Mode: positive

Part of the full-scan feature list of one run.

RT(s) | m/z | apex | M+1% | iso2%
203 | 480.798 | 4.7e3 | 53 | -
203 | 489.314 | 1.5e4 | 45 | -
203 | 960.596 | 5.6e3 | 50 | -
204 | 991.252 | 9.4e3 | - | -
204 | 932.885 | 6.2e3 | - | -
204 | 427.676 | 5.2e3 | 36 | -
204 | 513.804 | 4.8e3 | 64 | -
205 | 655.340 | 1.4e4 | 33 | -
205 | 881.280 | 5.1e3 | - | -
205 | 933.237 | 4.9e3 | - | -
205 | 502.813 | 4.5e3 | 55 | -
205 | 511.326 | 1.7e4 | 51 | -
205 | 933.122 | 7.4e3 | - | -
205 | 991.500 | 5.6e3 | - | -
206 | 203.063 | 8.7e3 | - | -
206 | 933.006 | 8.6e3 | - | -
206 | 805.792 | 7.2e3 | - | -
206 | 388.193 | 5.8e3 | 45 | -
206 | 842.597 | 1.5e4 | - | -
206 | 805.389 | 1.4e4 | - | -
206 | 842.800 | 1.2e4 | - | -
206 | 805.187 | 1.2e4 | 19 | -
206 | 805.588 | 1.1e4 | - | -
206 | 842.402 | 1.1e4 | 22 | -
206 | 843.002 | 9.1e3 | - | -
206 | 805.785 | 8.2e3 | - | -
206 | 804.984 | 6.0e3 | 68 | -
206 | 789.450 | 5.6e3 | - | -
206 | 842.200 | 5.5e3 | - | -
207 | 535.817 | 6.9e3 | 55 | -
207 | 843.203 | 4.8e3 | - | -
207 | 533.340 | 1.9e4 | 52 | -
208 | 615.700 | 6.0e3 | - | -
208 | 615.903 | 5.5e3 | - | -
208 | 555.353 | 2.4e4 | 51 | -
208 | 775.429 | 1.1e4 | - | -
208 | 557.832 | 8.0e3 | 55 | -
208 | 723.801 | 7.9e3 | - | -
209 | 835.000 | 1.0e4 | - | -
209 | 835.153 | 6.2e3 | - | -
209 | 255.945 | 1.6e4 | - | -
209 | 775.570 | 7.9e3 | - | -
209 | 904.499 | 5.1e3 | - | -
209 | 229.139 | 5.0e3 | - | -
209 | 775.715 | 4.7e3 | - | -
209 | 304.246 | 9.9e3 | 17 | -
209 | 723.940 | 6.2e3 | - | -
210 | 577.367 | 2.6e4 | 48 | -
210 | 579.844 | 8.3e3 | 49 | -
210 | 331.210 | 9.3e3 | 17 | -
211 | 98.984 | 4.7e3 | - | -
211 | 298.045 | 3.8e4 | - | -
211 | 316.055 | 1.5e4 | - | -
211 | 318.878 | 1.0e4 | - | -
211 | 280.098 | 6.3e3 | - | -
211 | 101.950 | 6.3e3 | - | -
211 | 255.942 | 1.9e4 | - | -
211 | 81.520 | 1.1e4 | - | -
211 | 239.966 | 9.1e3 | - | -
211 | 185.022 | 6.1e3 | - | -
212 | 599.379 | 2.7e4 | 52 | -
212 | 601.854 | 7.2e3 | 25 | -
212 | 184.002 | 9.4e3 | - | -
213 | 171.148 | 3.5e4 | 7 | -
213 | 882.892 | 7.7e3 | 85 | -
213 | 621.394 | 2.6e4 | 57 | -
213 | 623.871 | 7.5e3 | 57 | -
214 | 648.766 | 7.6e3 | 74 | -
214 | 678.573 | 5.2e3 | - | -
214 | 848.213 | 4.7e3 | - | -
214 | 678.774 | 4.7e3 | - | -
214 | 847.969 | 4.5e3 | 73 | -
214 | 643.407 | 2.5e4 | 58 | -
214 | 255.942 | 1.6e4 | - | -
214 | 645.883 | 7.5e3 | 65 | -
216 | 665.419 | 2.5e4 | 59 | -
216 | 449.623 | 6.3e3 | 60 | -
216 | 443.948 | 4.9e3 | 63 | -
216 | 695.881 | 1.4e4 | 72 | -
216 | 667.897 | 7.6e3 | 66 | -
216 | 706.872 | 6.3e3 | 73 | -
216 | 714.854 | 5.7e3 | 71 | -
216 | 476.906 | 5.6e3 | - | -
216 | 613.341 | 4.6e3 | 69 | -
217 | 825.447 | 3.8e4 | 39 | 7
217 | 803.465 | 5.2e3 | - | -
217 | 236.164 | 4.9e3 | - | -
217 | 687.432 | 2.5e4 | 61 | -
217 | 464.298 | 8.6e3 | 71 | -
217 | 689.909 | 7.5e3 | 68 | -
217 | 458.624 | 5.4e3 | 69 | -
217 | 465.950 | 5.1e3 | 70 | -
217 | 149.058 | 1.6e4 | 9 | -
217 | 217.104 | 5.8e3 | - | -
217 | 199.131 | 5.2e3 | - | -
218 | 255.945 | 1.7e4 | - | -
218 | 118.064 | 7.0e3 | - | -
218 | 646.323 | 9.1e3 | 108 | -
218 | 709.446 | 2.6e4 | 64 | -
218 | 646.574 | 1.4e4 | 43 | -
218 | 478.975 | 1.3e4 | 66 | -
218 | 480.626 | 7.1e3 | 76 | -
218 | 711.923 | 7.0e3 | 71 | -
218 | 473.297 | 5.8e3 | 78 | -
219 | 456.187 | 4.6e3 | 46 | -
219 | 272.933 | 9.2e3 | - | -
219 | 731.458 | 2.5e4 | 63 | -
219 | 731.956 | 1.8e4 | - | -
219 | 493.650 | 1.5e4 | 83 | -
219 | 495.301 | 8.4e3 | 70 | -
219 | 733.937 | 7.5e3 | 78 | -
219 | 487.973 | 6.6e3 | 78 | -
219 | 768.421 | 5.5e3 | - | -
219 | 921.902 | 5.2e3 | - | -
219 | 922.103 | 4.5e3 | - | -
220 | 753.471 | 2.3e4 | 71 | -
220 | 508.327 | 2.0e4 | 79 | -
220 | 703.575 | 7.9e3 | - | -
220 | 755.947 | 7.4e3 | 79 | -
221 | 509.976 | 1.0e4 | 74 | -
221 | 502.651 | 6.6e3 | 80 | -
221 | 257.975 | 6.1e3 | - | -
221 | 255.942 | 1.6e4 | - | -
221 | 377.207 | 5.2e3 | - | -
221 | 884.679 | 4.6e3 | - | -
222 | 198.185 | 2.7e4 | - | -
222 | 523.001 | 2.6e4 | 71 | -
222 | 775.483 | 2.3e4 | 78 | -
222 | 524.653 | 1.2e4 | 76 | -
222 | 777.964 | 7.3e3 | 71 | -
222 | 517.327 | 7.2e3 | 77 | -
222 | 232.927 | 8.4e3 | - | -
223 | 797.498 | 2.2e4 | 78 | -
223 | 539.326 | 1.5e4 | 77 | -
223 | 537.677 | 2.7e4 | 82 | -
223 | 118.122 | 8.2e3 | - | -
223 | 799.974 | 7.1e3 | 79 | -
223 | 532.001 | 6.9e3 | 90 | -
224 | 821.991 | 7.2e3 | 73 | -
224 | 552.353 | 3.3e4 | 77 | -
224 | 819.510 | 2.0e4 | 73 | -
224 | 554.004 | 1.4e4 | 87 | -
224 | 546.679 | 8.1e3 | 76 | -
224 | 821.984 | 6.7e3 | 78 | -
225 | 142.976 | 2.0e4 | - | -
225 | 255.945 | 1.6e4 | - | -
225 | 843.999 | 6.6e3 | 77 | -
225 | 555.673 | 5.7e3 | 65 | -
225 | 567.030 | 3.8e4 | 88 | -
225 | 841.523 | 2.1e4 | 72 | -
225 | 561.351 | 7.8e3 | 91 | -
225 | 568.678 | 1.6e4 | 86 | -
225 | 337.225 | 1.1e4 | 22 | -
225 | 863.538 | 1.9e4 | 80 | -
225 | 255.942 | 1.6e4 | - | -
225 | 158.961 | 5.4e3 | - | -
226 | 581.702 | 3.8e4 | 85 | -
226 | 583.354 | 1.8e4 | 92 | -
226 | 576.026 | 8.3e3 | 75 | -
226 | 866.015 | 6.8e3 | 82 | -
226 | 264.121 | 5.3e3 | - | -
226 | 130.966 | 1.5e4 | - | -
226 | 885.550 | 1.9e4 | 87 | -
227 | 596.378 | 3.9e4 | 87 | -
227 | 598.030 | 1.7e4 | 85 | -
227 | 914.093 | 1.3e4 | - | -
227 | 914.292 | 1.0e4 | - | -
227 | 913.893 | 8.8e3 | 25 | -
227 | 761.748 | 8.0e3 | 125 | -
227 | 590.704 | 7.2e3 | - | -
227 | 914.495 | 6.7e3 | - | -
227 | 761.588 | 6.7e3 | 171 | -
227 | 888.025 | 6.5e3 | 97 | -
227 | 908.059 | 1.2e4 | 55 | -
227 | 611.055 | 4.0e4 | 93 | -
227 | 612.707 | 1.9e4 | 80 | -
227 | 907.560 | 1.8e4 | 85 | -
227 | 599.701 | 4.8e3 | - | -
228 | 385.147 | 1.7e4 | 14 | -
228 | 605.378 | 7.0e3 | 88 | -
228 | 910.039 | 5.9e3 | 83 | -
228 | 156.040 | 4.8e3 | - | -
228 | 625.731 | 3.8e4 | 92 | -
228 | 627.381 | 1.6e4 | 93 | -
228 | 929.573 | 1.6e4 | 96 | -
228 | 620.055 | 7.5e3 | 77 | -
228 | 932.052 | 6.0e3 | 82 | -
228 | 474.056 | 5.0e3 | - | -
228 | 614.374 | 4.6e3 | 94 | -
229 | 475.044 | 5.0e3 | - | -
229 | 480.806 | 5.3e3 | - | -
229 | 480.554 | 5.0e3 | - | -
229 | 954.067 | 4.7e3 | 107 | -
229 | 640.405 | 3.7e4 | 104 | -
229 | 951.589 | 1.6e4 | 88 | -
229 | 642.057 | 1.6e4 | 97 | -
229 | 484.812 | 9.3e3 | 44 | -
229 | 486.050 | 8.3e3 | - | -
229 | 485.062 | 7.3e3 | - | -
229 | 486.301 | 7.0e3 | - | -
229 | 634.729 | 6.1e3 | 91 | -
230 | 676.797 | 4.7e3 | 70 | -
230 | 655.079 | 3.7e4 | 93 | -
230 | 973.602 | 1.8e4 | 86 | -
230 | 656.731 | 1.6e4 | 93 | -
230 | 495.819 | 1.2e4 | 51 | -
230 | 496.070 | 1.2e4 | - | -
230 | 497.307 | 9.8e3 | - | -
230 | 497.056 | 9.2e3 | 54 | -
230 | 649.404 | 5.2e3 | 111 | -
230 | 758.568 | 1.3e4 | 43 | -
230 | 491.814 | 6.9e3 | - | -
230 | 976.083 | 6.2e3 | - | -
230 | 508.062 | 1.1e4 | 57 | -
231 | 669.757 | 3.3e4 | 102 | -
231 | 507.077 | 1.6e4 | - | -
231 | 506.826 | 1.5e4 | 61 | -
231 | 671.409 | 1.4e4 | 102 | -
231 | 995.614 | 1.4e4 | 105 | -
231 | 508.314 | 1.0e4 | - | -
231 | 502.568 | 6.9e3 | 54 | -
231 | 502.820 | 6.6e3 | - | -
231 | 998.094 | 5.6e3 | 83 | -
231 | 664.078 | 5.0e3 | 110 | -
231 | 684.431 | 3.1e4 | 104 | -
231 | 518.083 | 1.9e4 | - | -
231 | 517.832 | 1.8e4 | 63 | -
231 | 519.069 | 1.5e4 | 48 | -
231 | 686.081 | 1.4e4 | 101 | -
231 | 513.575 | 7.6e3 | 51 | -
231 | 513.826 | 7.4e3 | - | -
231 | 678.755 | 4.9e3 | 115 | -
232 | 519.320 | 1.3e4 | - | -
232 | 529.091 | 2.3e4 | - | -
232 | 528.838 | 2.1e4 | 63 | -
232 | 524.583 | 8.7e3 | 53 | -
232 | 529.590 | 5.5e3 | - | -
232 | 699.107 | 3.4e4 | 106 | -
232 | 530.326 | 1.6e4 | - | -
232 | 530.077 | 1.6e4 | 63 | -
232 | 700.759 | 1.3e4 | 115 | -
232 | 524.832 | 9.3e3 | 34 | -
232 | 531.572 | 5.1e3 | - | -
232 | 780.550 | 5.0e3 | - | -
233 | 535.588 | 9.0e3 | 62 | -
233 | 540.597 | 8.1e3 | - | -
233 | 118.064 | 6.5e3 | - | -
233 | 536.821 | 4.6e3 | - | -
233 | 713.780 | 3.0e4 | 104 | -
233 | 540.096 | 2.9e4 | - | -
233 | 539.844 | 2.5e4 | 64 | -
233 | 541.085 | 1.7e4 | 60 | -
233 | 541.333 | 1.7e4 | - | -
233 | 715.432 | 1.3e4 | 107 | -
233 | 535.840 | 8.5e3 | - | -
233 | 542.327 | 7.0e3 | - | -
233 | 537.077 | 4.8e3 | - | -
233 | 541.835 | 4.8e3 | - | -
234 | 551.103 | 3.5e4 | - | -
234 | 728.456 | 2.8e4 | 112 | -
234 | 550.854 | 2.8e4 | 67 | -
234 | 552.340 | 2.0e4 | - | -
234 | 552.090 | 2.0e4 | 62 | -
234 | 730.109 | 1.4e4 | 98 | -
234 | 546.845 | 1.0e4 | - | -
234 | 551.604 | 8.7e3 | - | -
234 | 546.594 | 8.1e3 | 70 | -
234 | 542.583 | 6.2e3 | - | -
234 | 552.841 | 5.3e3 | - | -
234 | 547.831 | 4.9e3 | 61 | -
234 | 548.085 | 4.5e3 | - | -
234 | 562.110 | 4.6e4 | - | -
234 | 561.858 | 3.7e4 | 69 | -
234 | 743.132 | 3.0e4 | 104 | -
234 | 563.345 | 2.6e4 | 37 | -
234 | 563.098 | 2.5e4 | 70 | -
234 | 744.790 | 1.4e4 | 102 | -
234 | 562.611 | 1.2e4 | - | -
234 | 557.851 | 1.1e4 | - | -
234 | 557.602 | 1.0e4 | 63 | -
234 | 563.848 | 7.4e3 | - | -
234 | 553.589 | 7.0e3 | - | -
234 | 782.565 | 6.6e3 | - | -
234 | 559.091 | 4.9e3 | - | -
235 | 744.782 | 1.1e4 | 125 | -
235 | 564.842 | 5.7e3 | - | -
235 | 558.837 | 4.7e3 | 75 | -
235 | 573.118 | 5.1e4 | - | -
235 | 572.863 | 4.2e4 | 75 | -
235 | 574.353 | 3.1e4 | - | -
235 | 757.807 | 2.8e4 | 117 | -
235 | 574.103 | 2.6e4 | 78 | -
235 | 573.617 | 1.3e4 | - | -
235 | 759.460 | 1.3e4 | 111 | -
235 | 568.860 | 1.3e4 | - | -
235 | 568.609 | 1.1e4 | 75 | -
235 | 574.855 | 9.1e3 | - | -
235 | 564.597 | 8.8e3 | - | -
235 | 758.810 | 8.4e3 | - | -
235 | 569.846 | 5.9e3 | 58 | -
235 | 570.096 | 5.4e3 | - | -
235 | 575.853 | 7.1e3 | - | -
235 | 560.344 | 4.5e3 | - | -
236 | 584.123 | 6.1e4 | - | -
236 | 583.871 | 4.7e4 | 77 | -
236 | 585.360 | 3.6e4 | - | -
236 | 585.112 | 3.1e4 | 68 | -
236 | 772.483 | 2.8e4 | 117 | -
236 | 584.623 | 1.6e4 | - | -
236 | 579.865 | 1.5e4 | - | -
236 | 760.584 | 1.4e4 | - | -
236 | 579.614 | 1.1e4 | 81 | -
236 | 585.863 | 9.4e3 | - | -
236 | 774.131 | 1.5e4 | 97 | -
236 | 586.606 | 1.2e4 | - | -
236 | 581.104 | 6.0e3 | 48 | -
236 | 580.854 | 5.2e3 | 70 | -
236 | 595.128 | 6.8e4 | - | -
236 | 594.879 | 5.3e4 | 81 | -
236 | 596.367 | 4.2e4 | - | -
236 | 596.117 | 3.5e4 | 80 | -
236 | 787.158 | 2.8e4 | 117 | -
236 | 595.632 | 2.1e4 | - | -
236 | 788.812 | 1.6e4 | 105 | -
236 | 590.872 | 1.5e4 | - | -
236 | 590.619 | 1.3e4 | 67 | -
236 | 597.358 | 1.3e4 | - | -
236 | 596.868 | 1.2e4 | - | -
236 | 758.569 | 1.1e4 | - | -
236 | 592.112 | 5.8e3 | - | -
236 | 611.613 | 5.1e3 | 60 | -
236 | 582.357 | 5.0e3 | - | -
236 | 591.374 | 4.5e3 | - | -
236 | 597.615 | 1.5e4 | - | -
236 | 597.867 | 9.5e3 | - | -
236 | 591.857 | 6.3e3 | 78 | -
237 | 605.885 | 6.4e4 | 89 | -
237 | 607.374 | 4.9e4 | 29 | -
237 | 607.123 | 4.0e4 | 84 | -
237 | 801.835 | 3.2e4 | 119 | -
237 | 606.637 | 2.5e4 | - | -
237 | 601.879 | 1.8e4 | - | -
237 | 803.486 | 1.6e4 | 127 | -
237 | 607.875 | 1.4e4 | 100 | -
237 | 601.627 | 1.3e4 | 82 | -
237 | 602.867 | 6.8e3 | 67 | -
237 | 603.117 | 6.6e3 | 54 | -
237 | 489.303 | 5.4e3 | - | -
237 | 622.620 | 5.2e3 | - | -
237 | 805.472 | 4.6e3 | - | -
237 | 608.621 | 1.6e4 | - | -
237 | 612.637 | 1.6e4 | 81 | -
237 | 489.503 | 4.9e3 | - | -
237 | 616.889 | 7.5e4 | 85 | -
237 | 618.383 | 6.0e4 | - | -
237 | 618.129 | 4.8e4 | 76 | -
237 | 816.508 | 3.4e4 | 135 | -
237 | 617.642 | 3.0e4 | - | -
237 | 612.885 | 2.2e4 | - | -
237 | 818.162 | 1.9e4 | 106 | -
237 | 618.882 | 1.9e4 | 80 | -
237 | 612.631 | 1.5e4 | 85 | -
237 | 498.108 | 9.3e3 | 47 | -
237 | 498.310 | 8.7e3 | - | -
237 | 613.873 | 7.4e3 | 68 | -
237 | 614.123 | 7.2e3 | 56 | -
237 | 497.320 | 6.0e3 | - | -
237 | 497.119 | 5.9e3 | - | -
237 | 498.511 | 5.8e3 | - | -
237 | 784.582 | 5.8e3 | - | -
237 | 613.385 | 5.6e3 | - | -
237 | 493.915 | 5.3e3 | - | -
237 | 633.871 | 5.3e3 | 72 | -
237 | 633.628 | 5.2e3 | - | -
237 | 494.904 | 5.1e3 | - | -
237 | 497.521 | 4.9e3 | - | -
237 | 494.704 | 4.9e3 | - | -
237 | 604.623 | 4.5e3 | - | -
238 | 629.387 | 6.4e4 | 29 | -
238 | 629.136 | 5.2e4 | 85 | -
238 | 629.890 | 2.0e4 | 94 | -
238 | 506.327 | 1.0e4 | - | -
238 | 625.128 | 9.1e3 | - | -
238 | 503.710 | 8.2e3 | 41 | -
238 | 624.881 | 7.2e3 | 87 | -
238 | 624.394 | 6.8e3 | - | -
238 | 502.519 | 6.5e3 | - | -
238 | 502.921 | 6.1e3 | - | -
238 | 604.368 | 5.3e3 | - | -
238 | 507.518 | 4.6e3 | - | -
238 | 831.185 | 4.2e4 | 130 | -
238 | 628.651 | 3.7e4 | - | -
238 | 623.890 | 2.3e4 | - | -
238 | 630.634 | 2.3e4 | - | -
238 | 832.839 | 2.3e4 | 114 | -
238 | 507.117 | 1.7e4 | - | -
238 | 623.640 | 1.7e4 | 91 | -
238 | 506.126 | 1.5e4 | - | -
238 | 506.913 | 1.5e4 | 49 | -
238 | 505.926 | 1.1e4 | - | -
